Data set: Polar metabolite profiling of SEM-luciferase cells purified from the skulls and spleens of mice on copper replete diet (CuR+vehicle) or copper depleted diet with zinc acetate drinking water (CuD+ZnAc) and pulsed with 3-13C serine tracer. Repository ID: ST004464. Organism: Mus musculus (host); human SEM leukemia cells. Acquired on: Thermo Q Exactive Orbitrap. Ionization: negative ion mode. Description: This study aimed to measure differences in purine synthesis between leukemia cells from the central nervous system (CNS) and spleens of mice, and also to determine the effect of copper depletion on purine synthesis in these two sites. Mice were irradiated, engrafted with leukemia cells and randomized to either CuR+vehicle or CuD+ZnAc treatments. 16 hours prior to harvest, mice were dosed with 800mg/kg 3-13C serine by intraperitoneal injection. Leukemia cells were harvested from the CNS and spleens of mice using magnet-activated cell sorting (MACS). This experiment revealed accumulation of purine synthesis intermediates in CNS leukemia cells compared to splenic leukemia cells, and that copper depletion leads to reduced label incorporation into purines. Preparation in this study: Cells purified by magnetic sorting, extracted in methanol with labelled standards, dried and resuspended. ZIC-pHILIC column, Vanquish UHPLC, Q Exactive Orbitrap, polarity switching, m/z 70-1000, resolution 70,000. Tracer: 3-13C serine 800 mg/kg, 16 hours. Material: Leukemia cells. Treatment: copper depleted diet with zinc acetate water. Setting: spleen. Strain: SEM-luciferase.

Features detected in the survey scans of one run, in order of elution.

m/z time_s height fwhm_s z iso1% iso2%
151.002 386 2.6e5 20 - - -
231.013 386 2.5e5 15 - - -
167.989 386 2.1e5 12 - - -
142.051 386 2.1e5 15 - - -
72.993 387 2.2e6 75 - - -
100.004 387 1.5e6 89 - - -
474.088 387 9.1e5 20 - - -
349.060 387 7.6e5 15 - - -
427.055 387 6.7e5 21 - - -
207.030 387 4.7e5 43 - - -
584.978 387 3.4e5 20 - - -
398.968 387 3.2e5 6 - - -
196.062 387 3.2e5 16 - - -
459.060 387 3.2e5 16 - - -
248.080 387 2.9e5 10 - - -
205.072 387 2.4e5 10 - - -
476.663 387 2.3e5 7 - - -
96.960 387 2.0e5 8 - - -
127.004 388 2.7e6 29 - - -
170.994 388 1.1e6 14 - - -
143.072 388 3.6e5 29 - - -
549.987 388 3.5e5 16 - - -
98.490 388 2.7e5 25 - - -
389.054 388 2.4e5 20 - - -
385.053 388 2.2e5 9 - - -
191.039 389 1.6e6 65 - - -
257.031 389 9.0e5 17 - - -
364.053 389 7.6e5 29 - - -
192.040 389 4.5e5 33 - - -
229.036 389 4.2e5 39 - - -
517.212 389 3.5e5 20 - - -
136.994 389 3.4e5 16 - - -
271.228 389 2.2e5 7 - - -
243.180 389 2.0e5 10 - - -
394.987 390 1.1e6 16 - - -
505.065 390 5.4e5 28 - - -
244.008 390 5.1e5 18 - - -
792.940 390 5.0e5 10 - - -
275.004 390 3.7e5 12 - - -
425.058 390 3.3e5 14 - - -
173.046 390 3.1e5 21 - - -
165.997 390 2.6e5 10 - - -
191.056 390 2.2e5 8 - - -
217.036 392 5.6e5 45 - - -
125.900 392 3.1e5 12 - - -
140.036 392 3.0e5 22 - - -
409.027 392 2.0e5 7 - - -
291.009 393 1.1e6 17 - - -
152.981 393 1.0e6 44 - - -
131.035 393 9.0e5 15 - - -
260.049 393 5.1e5 29 - - -
451.091 393 3.9e5 24 - - -
251.078 393 3.5e5 45 - - -
262.058 393 2.6e5 9 - - -
123.015 393 2.2e5 10 - - -
820.575 394 4.5e5 55 - - -
391.089 394 4.0e5 31 - - -
223.046 394 3.8e5 30 - - -
334.999 394 3.6e5 16 - - -
382.064 395 1.7e6 31 - - -
164.072 395 2.4e5 7 - - -
383.115 396 1.3e6 16 - - -
100.986 396 9.9e5 59 - - -
325.999 396 7.8e5 17 - - -
390.050 396 7.6e5 31 - - -
331.068 396 6.6e5 23 - - -
227.202 396 6.2e5 68 - - -
405.049 396 3.9e5 24 - - -
166.015 396 3.8e5 54 - - -
251.998 396 3.1e5 12 - - -
299.881 396 3.1e5 27 - - -
115.040 396 3.1e5 35 - - -
578.932 396 2.8e5 16 - - -
130.999 396 2.6e5 45 - - -
377.055 396 2.5e5 10 - - -
221.155 396 2.2e5 14 - - -
224.003 396 2.1e5 7 - - -
287.052 397 1.7e6 14 - - -
111.020 397 6.6e5 21 - - -
342.045 397 4.6e5 31 - - -
125.900 397 4.0e5 30 - - -
821.578 397 3.1e5 16 - - -
229.997 397 2.6e5 21 - - -
233.067 397 2.3e5 14 - - -
151.997 398 1.6e6 29 - - -
361.079 398 9.0e5 27 - - -
386.035 398 5.2e5 38 - - -
98.025 398 5.2e5 50 - - -
213.041 398 2.4e5 10 - - -
404.046 400 5.8e5 30 - - -
173.093 400 5.2e5 15 - - -
263.041 400 4.1e5 16 - - -
389.074 400 3.4e5 18 - - -
96.009 400 3.2e5 63 - - -
377.074 400 2.7e5 14 - - -
405.069 400 2.3e5 12 - - -
409.044 401 3.2e6 22 1 12 -
408.061 401 1.3e6 5 - - -
403.062 401 1.1e6 43 - - -
394.939 401 9.0e5 6 - - -
331.049 401 8.6e5 18 - - -
379.070 401 8.1e5 29 - - -
408.048 401 8.1e5 20 - - -
165.020 401 5.5e5 68 - - -
362.084 401 4.9e5 8 - - -
407.065 401 4.3e5 26 - - -
123.057 401 4.3e5 20 - - -
135.986 401 4.2e5 52 - - -
187.062 401 3.6e5 7 - - -
275.997 401 3.0e5 9 - - -
319.988 401 2.1e5 9 - - -
297.154 402 3.3e6 62 1 22 -
107.036 402 3.1e6 7 - - -
106.041 402 3.0e6 5 - - -
132.057 402 2.4e6 7 - - -
336.328 402 2.0e6 54 1 24 -
109.041 402 1.9e6 5 - - -
145.052 402 1.5e6 5 - - -
280.058 402 1.2e6 7 - - -
148.994 402 1.2e6 5 - - -
163.063 402 7.7e5 8 - - -
175.062 402 6.9e5 7 - - -
189.052 402 6.2e5 9 - - -
222.982 402 6.1e5 22 - - -
172.958 402 6.1e5 6 - - -
257.968 402 6.0e5 17 - - -
257.996 402 5.9e5 14 - - -
124.994 402 5.4e5 40 - - -
265.148 402 4.9e5 61 - - -
269.213 402 4.8e5 68 - - -
171.988 402 4.5e5 8 - - -
231.983 402 4.1e5 18 - - -
136.994 402 4.0e5 40 - - -
135.971 402 3.9e5 39 - - -
91.030 402 3.4e5 12 - - -
81.046 402 3.3e5 17 - - -
277.944 402 3.2e5 21 - - -
111.995 402 3.2e5 25 - - -
267.073 402 3.0e5 12 - - -
112.004 402 2.6e5 25 - - -
243.063 402 2.4e5 12 - - -
205.160 403 1.1e6 63 - - -
359.049 403 1.1e6 13 - - -
221.082 403 7.1e5 70 - - -
173.082 403 6.8e5 17 - - -
212.057 403 2.3e5 10 - - -
395.065 404 1.0e6 13 - - -
304.039 404 3.5e5 28 - - -
394.069 404 3.0e5 8 - - -
202.044 404 2.6e5 12 - - -
433.081 405 1.2e6 10 - - -
201.052 405 1.1e6 18 - - -
122.025 405 5.2e5 56 - - -
432.084 405 3.4e5 8 - - -
393.050 405 3.1e5 16 - - -
361.058 405 2.6e5 9 - - -
297.883 407 1.1e6 59 - - -
351.075 407 8.3e5 10 - - -
382.551 407 4.3e5 15 - - -
133.015 408 9.9e5 69 - - -
164.039 408 3.7e5 10 - - -
413.075 408 3.1e5 9 - - -
271.026 408 2.6e5 8 - - -
367.070 409 3.6e6 16 1 16 -
381.049 409 3.5e6 18 1 11 -
362.042 409 2.9e6 14 - - -
365.054 409 2.1e6 25 - - -
293.176 409 1.8e6 67 1 22 -
277.038 409 1.2e6 13 - - -
808.124 409 1.2e6 21 - - -
366.074 409 9.8e5 15 - - -
141.020 409 9.4e5 23 - - -
369.086 409 6.6e5 17 - - -
137.941 409 6.5e5 58 - - -
163.017 409 5.4e5 8 - - -
495.081 409 5.4e5 29 - - -
381.080 409 4.6e5 40 - - -
123.015 409 4.3e5 16 - - -
353.037 409 4.2e5 23 - - -
321.064 409 3.9e5 9 - - -
159.067 409 3.8e5 17 - - -
227.005 409 3.6e5 5 - - -
82.030 409 3.2e5 31 - - -
132.030 409 3.1e5 7 - - -
248.700 409 2.9e5 7 - - -
353.010 409 2.9e5 5 - - -
101.036 409 2.8e5 35 - - -
161.036 409 2.8e5 15 - - -
475.054 409 2.8e5 7 - - -
407.084 409 2.3e5 10 - - -
403.557 410 2.6e6 18 2 35 -
336.063 410 2.3e6 23 - - -
80.965 410 1.8e6 58 - - -
349.015 410 1.2e6 20 - - -
258.023 410 1.1e6 16 - - -
380.053 410 8.7e5 13 - - -
291.054 410 8.2e5 21 - - -
337.049 410 7.8e5 16 - - -
405.086 410 6.9e5 51 - - -
305.024 410 6.9e5 12 - - -
323.080 410 4.7e5 18 - - -
237.125 410 3.3e5 43 - - -
102.056 411 1.5e6 17 - - -
362.055 411 1.1e6 22 - - -
154.963 411 8.3e5 17 - - -
171.068 411 6.1e5 13 - - -
315.034 411 6.0e5 18 - - -
377.035 411 6.0e5 18 - - -
359.024 411 5.4e5 20 - - -
267.026 411 5.0e5 24 - - -
120.057 411 4.3e5 10 - - -
130.041 411 4.0e5 10 - - -
126.968 411 3.6e5 9 - - -
183.000 411 2.6e5 5 - - -
125.007 411 2.4e5 8 - - -
318.987 412 1.5e6 20 - - -
254.698 412 1.3e6 14 3 46 -
338.974 412 9.5e5 22 - - -
322.994 412 8.6e5 15 - - -
272.022 412 7.1e5 18 - - -
329.074 412 5.5e5 14 - - -
331.029 412 5.0e5 28 - - -
299.063 412 5.0e5 15 - - -
563.950 412 4.5e5 20 - - -
383.066 412 4.3e5 60 - - -
80.012 412 3.5e5 53 - - -
395.046 412 3.1e5 23 - - -
161.046 412 2.7e5 18 - - -
215.013 412 2.3e5 13 - - -
199.983 413 3.3e6 70 - - -
106.041 413 1.5e6 12 - - -
229.959 413 1.0e6 20 - - -
291.084 413 9.2e5 27 - - -
184.961 413 8.4e5 14 - - -
809.126 413 5.6e5 14 - - -
292.068 413 4.6e5 62 - - -
275.003 413 3.7e5 21 - - -
227.005 413 3.2e5 9 - - -
108.004 413 2.9e5 23 - - -
135.019 413 2.5e5 8 - - -
185.969 415 1.0e6 14 - - -
76.970 415 9.2e5 50 - - -
369.014 415 8.6e5 15 - - -
290.993 415 7.0e5 14 - - -
100.041 415 6.9e5 75 - - -
185.007 415 5.0e5 14 - - -
293.069 415 4.6e5 17 - - -
74.025 415 4.0e5 71 - - -
449.075 415 4.0e5 33 - - -
431.060 415 3.8e5 20 - - -
437.073 415 3.3e5 17 - - -
151.994 415 3.0e5 61 - - -
467.086 415 2.2e5 7 - - -
308.068 416 3.5e6 24 - - -
157.012 416 1.9e6 17 - - -
349.040 416 1.9e6 17 1 14 -
135.945 416 1.5e6 67 - - -
376.051 416 1.4e6 21 1 25 -
380.065 416 1.1e6 14 - - -
341.019 416 1.0e6 13 - - -
338.079 416 1.0e6 24 - - -
196.055 416 8.6e5 25 - - -
244.028 416 8.3e5 30 - - -
128.983 416 7.3e5 31 - - -
138.968 416 5.7e5 15 - - -
108.992 416 4.9e5 23 - - -
173.046 416 4.5e5 13 - - -
248.046 416 3.6e5 17 - - -
352.070 416 3.6e5 30 - - -
125.002 416 2.9e5 17 - - -
88.041 417 3.3e6 29 - - -
117.019 417 2.4e6 45 - - -
249.043 417 1.2e6 25 - - -
348.056 417 1.2e6 20 - - -
199.991 417 8.8e5 10 - - -
212.018 417 5.2e5 43 - - -
373.063 417 4.7e5 23 - - -
84.009 417 4.3e5 60 - - -
351.056 417 4.1e5 23 - - -
149.046 417 3.4e5 27 - - -
171.139 417 3.3e5 55 - - -
200.998 417 3.0e5 20 - - -
115.040 417 3.0e5 12 - - -
115.077 417 2.8e5 23 - - -
327.058 418 3.2e6 31 1 15 -
108.000 418 4.8e5 38 - - -
333.045 418 3.9e5 22 - - -
342.981 418 3.8e5 24 - - -
354.058 418 3.3e5 25 - - -
229.036 418 3.0e5 22 - - -
299.881 418 2.7e5 8 - - -
99.009 419 3.6e6 10 - - -
365.994 419 3.6e6 25 1 24 -
189.022 419 1.9e6 14 - - -
263.058 419 1.9e6 24 - - -
135.036 419 1.8e6 27 - - -
165.029 419 1.7e6 24 - - -
293.050 419 1.4e6 16 - - -
86.025 419 1.1e6 52 - - -
313.024 419 1.0e6 9 - - -
340.079 419 6.2e5 17 - - -
167.018 419 4.7e5 17 - - -
134.987 419 4.3e5 28 - - -
335.062 419 4.2e5 22 - - -
354.069 419 2.8e5 23 - - -
321.064 419 2.7e5 12 - - -
335.062 419 2.6e5 14 - - -
247.027 419 2.4e5 7 - - -
203.037 419 2.2e5 9 - - -
352.058 420 7.1e5 23 - - -
226.182 420 4.5e5 45 - - -
390.037 420 2.3e5 5 - - -
135.025 422 1.8e6 23 - - -
341.976 422 5.9e5 22 - - -
279.037 422 4.4e5 15 - - -
226.040 422 3.8e5 24 - - -
217.036 422 2.5e5 9 - - -
353.054 423 2.3e6 32 - - -
117.020 423 2.2e6 70 - - -
356.056 423 6.1e5 30 - - -
391.070 423 4.5e5 14 - - -
298.988 423 4.4e5 28 - - -
161.036 423 3.0e5 16 - - -
128.010 423 2.9e5 17 - - -
237.125 423 2.6e5 13 - - -
260.050 423 2.2e5 13 - - -
166.055 424 1.1e6 23 - - -
334.059 424 7.4e5 27 - - -
96.978 424 6.8e5 44 - - -
137.105 424 3.0e5 7 - - -
271.068 424 2.5e5 13 - - -
323.080 424 2.0e5 9 - - -
96.009 425 2.8e5 12 - - -
364.053 425 2.0e5 9 - - -
181.072 426 2.9e6 14 - - -
88.004 426 1.8e6 50 - - -
135.026 426 1.4e6 8 - - -
95.980 426 7.0e5 54 - - -
85.004 426 7.0e5 48 - - -
353.091 426 3.5e5 10 - - -
100.988 426 2.7e5 21 - - -
341.197 426 2.4e5 10 - - -
490.578 426 2.1e5 10 - - -
373.079 427 4.4e5 15 - - -
129.056 427 2.5e5 12 - - -
288.998 428 1.6e6 28 - - -
98.490 428 4.3e5 18 - - -
325.096 428 4.1e5 13 - - -
249.992 428 4.0e5 10 - - -
101.036 428 3.3e5 8 - - -
361.058 428 3.1e5 20 - - -
388.051 428 2.3e5 9 - - -
257.036 430 1.4e6 21 - - -
160.025 430 8.5e5 39 - - -
189.022 430 3.8e5 10 - - -
171.007 430 2.8e5 12 - - -
136.004 431 1.6e6 14 - - -
294.992 431 1.5e6 14 - - -
192.989 431 1.4e6 12 - - -
275.047 431 9.1e5 14 - - -
296.989 431 8.7e5 18 - - -
343.053 431 3.9e5 17 - - -
246.026 431 3.1e5 7 - - -
116.983 432 9.5e5 88 - - -
220.984 432 7.8e5 14 - - -
217.049 432 7.0e5 18 - - -
361.040 432 4.4e5 20 - - -
74.962 432 2.4e5 10 - - -
222.999 432 2.3e5 6 - - -
664.120 433 5.7e5 16 - - -
96.960 433 2.5e5 24 - - -
145.008 434 3.1e6 6 - - -
157.037 434 1.0e6 22 - - -
285.026 434 8.2e5 38 - - -
322.981 434 2.3e5 6 - - -
247.995 435 1.0e6 15 - - -
305.033 435 5.4e5 20 - - -
194.986 435 5.2e5 10 - - -
222.981 435 4.2e5 13 - - -
363.075 435 3.6e5 12 - - -
234.981 435 3.1e5 13 - - -
202.973 437 1.1e6 10 - - -
232.984 437 1.0e6 14 - - -
305.016 437 9.3e5 20 - - -
570.999 437 4.7e5 9 - - -
310.999 437 3.0e5 14 - - -
185.010 438 7.9e5 23 - - -
204.970 438 4.8e5 8 - - -
341.074 438 4.7e5 20 - - -
250.029 438 4.2e5 25 - - -
219.046 438 3.6e5 9 - - -
192.040 438 3.2e5 14 - - -
160.992 439 2.7e6 22 - - -
311.062 439 1.7e6 18 - - -
288.041 439 1.1e6 10 - - -
118.999 439 5.2e5 12 - - -
213.982 440 2.6e6 77 - - -
228.010 440 1.7e6 40 - - -
317.033 440 1.7e6 17 - - -
158.994 440 1.2e6 29 - - -
